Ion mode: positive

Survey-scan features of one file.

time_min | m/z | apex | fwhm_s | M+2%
15.44 | 659.535 | 1.1e1 | 11 | -
15.44 | 438.377 | 1.1e1 | 8 | -
15.44 | 610.193 | 1.1e1 | 8 | -
15.44 | 291.252 | 7.1e0 | 7 | -
15.46 | 484.380 | 1.9e1 | 9 | -
15.46 | 100.956 | 1.3e1 | 6 | -
15.46 | 171.153 | 1.2e1 | 11 | -
15.46 | 302.903 | 1.1e1 | 12 | -
15.46 | 247.880 | 8.1e0 | 6 | -
15.46 | 199.179 | 5.4e0 | 5 | -
15.47 | 149.024 | 1.3e1 | 14 | -
15.47 | 572.436 | 1.1e1 | 8 | -
15.47 | 402.828 | 8.2e0 | 15 | -
15.49 | 615.497 | 1.2e1 | 5 | -
15.49 | 228.192 | 1.1e1 | 10 | -
15.49 | 103.959 | 1.1e1 | 15 | -
15.49 | 335.278 | 8.1e0 | 7 | -
15.49 | 136.019 | 6.1e0 | 8 | -
15.51 | 187.927 | 8.1e0 | 10 | -
15.51 | 282.223 | 7.6e0 | 9 | -
15.51 | 297.092 | 6.1e0 | 9 | -
15.51 | 509.397 | 4.1e0 | 7 | -
15.52 | 112.518 | 1.2e1 | 5 | -
15.52 | 102.506 | 1.0e1 | 6 | -
15.52 | 111.121 | 4.1e0 | 9 | -
15.54 | 746.568 | 1.5e1 | 32 | -
15.54 | 707.494 | 8.1e0 | 12 | -
15.56 | 674.447 | 1.0e1 | 10 | -
15.58 | 153.125 | 1.2e1 | 9 | -
15.58 | 528.421 | 1.0e1 | 9 | -
15.58 | 612.179 | 9.1e0 | 13 | -
15.58 | 540.452 | 8.1e0 | 12 | -
15.59 | 100.959 | 1.3e1 | 6 | -
15.59 | 242.285 | 4.7e0 | 10 | -
15.63 | 758.562 | 9.1e0 | 7 | -
15.63 | 146.983 | 6.0e0 | 8 | -
15.64 | 440.364 | 1.7e1 | 10 | -
15.64 | 554.184 | 8.1e0 | 7 | -
15.64 | 313.247 | 7.0e0 | 10 | -
15.66 | 429.405 | 1.4e1 | 9 | -
15.66 | 415.393 | 1.2e1 | 7 | -
15.68 | 482.404 | 1.9e1 | 8 | -
15.68 | 133.978 | 1.6e1 | 5 | -
15.68 | 106.907 | 1.4e1 | 5 | -
15.68 | 703.531 | 9.1e0 | 9 | -
15.68 | 672.540 | 5.1e0 | 10 | -
15.69 | 610.195 | 1.9e1 | 8 | -
15.69 | 108.907 | 1.2e1 | 14 | -
15.69 | 153.126 | 1.1e1 | 19 | -
15.69 | 135.971 | 8.1e0 | 10 | -
15.69 | 672.475 | 7.6e0 | 6 | -
15.71 | 670.291 | 1.6e1 | 6 | -
15.71 | 101.968 | 1.4e1 | 13 | -
15.71 | 716.565 | 6.1e0 | 13 | -
15.71 | 656.285 | 5.9e0 | 9 | -
15.73 | 702.553 | 1.5e1 | 10 | -
15.73 | 284.919 | 7.4e0 | 11 | -
15.75 | 283.265 | 8.1e0 | 12 | -
15.75 | 366.320 | 7.1e0 | 9 | -
15.75 | 489.351 | 4.1e0 | 10 | -
15.76 | 102.072 | 1.3e1 | 15 | -
15.76 | 655.271 | 1.3e1 | 17 | -
15.76 | 142.991 | 9.1e0 | 14 | -
15.78 | 928.266 | 1.3e1 | 7 | -
15.78 | 659.516 | 1.1e1 | 5 | -
15.78 | 483.854 | 7.1e0 | 7 | -
15.78 | 186.978 | 7.1e0 | 11 | -
15.80 | 170.096 | 1.8e1 | 16 | -
15.80 | 101.012 | 1.8e1 | 10 | -
15.80 | 139.992 | 1.8e1 | 8 | -
15.80 | 468.374 | 8.4e0 | 8 | -
15.80 | 112.090 | 8.1e0 | 17 | -
15.81 | 100.076 | 6.1e0 | 8 | -
15.81 | 556.424 | 5.1e0 | 6 | -
15.81 | 405.926 | 4.1e0 | 7 | -
15.85 | 145.957 | 1.7e1 | 22 | -
15.85 | 783.542 | 4.1e0 | 10 | -
15.88 | 111.520 | 7.1e0 | 6 | -
15.88 | 531.398 | 5.8e0 | 5 | -
15.90 | 101.510 | 1.4e1 | 7 | -
15.90 | 140.997 | 1.3e1 | 9 | -
15.90 | 684.202 | 1.0e1 | 9 | -
15.90 | 284.908 | 7.3e0 | 11 | -
15.90 | 102.507 | 3.0e0 | 14 | -
15.92 | 246.887 | 6.1e0 | 9 | -
15.92 | 488.366 | 5.6e0 | 6 | -
15.93 | 452.389 | 1.1e1 | 5 | -
15.93 | 396.327 | 1.1e1 | 7 | -
15.93 | 136.024 | 1.0e1 | 26 | -
15.93 | 519.133 | 7.1e0 | 5 | -
15.93 | 584.477 | 6.1e0 | 11 | -
15.93 | 619.451 | 6.1e0 | 14 | -
15.93 | 687.190 | 5.2e0 | 8 | -
15.95 | 445.320 | 1.0e1 | 18 | -
15.97 | 108.906 | 1.1e1 | 18 | -
15.97 | 272.278 | 9.1e0 | 7 | -
15.97 | 101.011 | 8.8e0 | 9 | -
15.97 | 141.981 | 8.1e0 | 10 | -
15.98 | 144.982 | 1.8e1 | 12 | -
16.00 | 179.068 | 4.1e0 | 7 | -
